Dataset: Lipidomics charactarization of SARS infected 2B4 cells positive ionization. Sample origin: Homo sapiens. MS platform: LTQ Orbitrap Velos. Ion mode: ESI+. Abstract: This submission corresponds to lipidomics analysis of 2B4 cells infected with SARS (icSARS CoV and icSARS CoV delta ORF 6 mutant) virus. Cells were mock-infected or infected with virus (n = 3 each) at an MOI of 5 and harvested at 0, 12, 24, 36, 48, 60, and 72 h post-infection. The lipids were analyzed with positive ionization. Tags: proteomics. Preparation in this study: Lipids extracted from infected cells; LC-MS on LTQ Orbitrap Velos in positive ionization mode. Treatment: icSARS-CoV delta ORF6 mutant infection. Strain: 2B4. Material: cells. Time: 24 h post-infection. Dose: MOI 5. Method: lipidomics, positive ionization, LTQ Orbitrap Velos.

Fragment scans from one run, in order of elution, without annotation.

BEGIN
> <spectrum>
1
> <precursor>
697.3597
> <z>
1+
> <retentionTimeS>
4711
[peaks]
681.055 : 97
680.163 : 1000
678.853 : 182
620.433 : 80
573.559 : 244
373.345 : 49
340.022 : 247
323.286 : 813
311.368 : 121
305.318 : 79
END

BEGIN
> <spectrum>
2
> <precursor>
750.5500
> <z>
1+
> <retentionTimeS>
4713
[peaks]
732.578 : 344
707.648 : 102
626.660 : 83
609.627 : 143
392.317 : 213
390.306 : 935
387.234 : 412
364.240 : 1000
361.327 : 182
359.292 : 87
END

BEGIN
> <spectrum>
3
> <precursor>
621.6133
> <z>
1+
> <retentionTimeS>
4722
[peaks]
604.467 : 714
603.594 : 914
365.285 : 1000
347.416 : 723
267.229 : 367
239.267 : 839
211.243 : 410
197.229 : 575
183.197 : 312
155.136 : 530
END

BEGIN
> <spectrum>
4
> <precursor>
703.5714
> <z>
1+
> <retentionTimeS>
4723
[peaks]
695.211 : 23
685.617 : 181
605.560 : 21
365.262 : 112
364.284 : 110
340.371 : 24
339.314 : 33
184.002 : 1000
END

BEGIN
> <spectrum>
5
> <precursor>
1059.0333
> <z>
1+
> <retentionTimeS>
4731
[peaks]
1041.756 : 353
1040.733 : 1000
995.649 : 326
984.789 : 436
928.105 : 400
894.588 : 308
784.953 : 394
709.780 : 315
690.940 : 448
462.847 : 343
END

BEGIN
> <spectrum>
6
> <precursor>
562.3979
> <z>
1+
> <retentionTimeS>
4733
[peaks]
545.382 : 619
544.508 : 1000
527.269 : 121
506.242 : 135
458.559 : 91
415.257 : 127
355.777 : 94
280.331 : 186
279.345 : 99
237.213 : 85
END

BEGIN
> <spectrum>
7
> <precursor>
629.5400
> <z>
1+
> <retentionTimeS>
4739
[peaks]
612.504 : 44
537.519 : 37
346.231 : 43
345.239 : 264
343.290 : 249
342.290 : 436
341.259 : 1000
289.272 : 63
271.247 : 103
267.233 : 53
END

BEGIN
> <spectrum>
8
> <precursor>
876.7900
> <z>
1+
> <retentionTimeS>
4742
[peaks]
859.790 : 139
605.578 : 71
603.560 : 430
579.644 : 26
577.516 : 1000
575.530 : 72
549.515 : 28
END

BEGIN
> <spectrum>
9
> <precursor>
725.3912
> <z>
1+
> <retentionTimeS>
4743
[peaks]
708.479 : 308
707.627 : 421
666.525 : 965
365.223 : 655
364.225 : 1000
362.288 : 334
361.381 : 182
351.339 : 428
340.006 : 140
333.377 : 194
END

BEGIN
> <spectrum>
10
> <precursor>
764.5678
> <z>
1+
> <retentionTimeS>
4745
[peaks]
746.725 : 160
705.521 : 154
623.579 : 1000
579.694 : 175
521.590 : 149
493.409 : 156
387.338 : 112
378.345 : 157
185.961 : 70
184.101 : 332
END

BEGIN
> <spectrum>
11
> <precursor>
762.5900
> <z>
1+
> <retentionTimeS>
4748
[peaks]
621.657 : 47
577.556 : 184
378.304 : 73
186.075 : 82
185.016 : 247
184.026 : 1000
END

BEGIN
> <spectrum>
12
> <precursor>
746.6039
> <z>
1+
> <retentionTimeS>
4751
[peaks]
728.836 : 47
704.547 : 38
703.536 : 131
605.564 : 1000
185.038 : 21
184.026 : 907
END
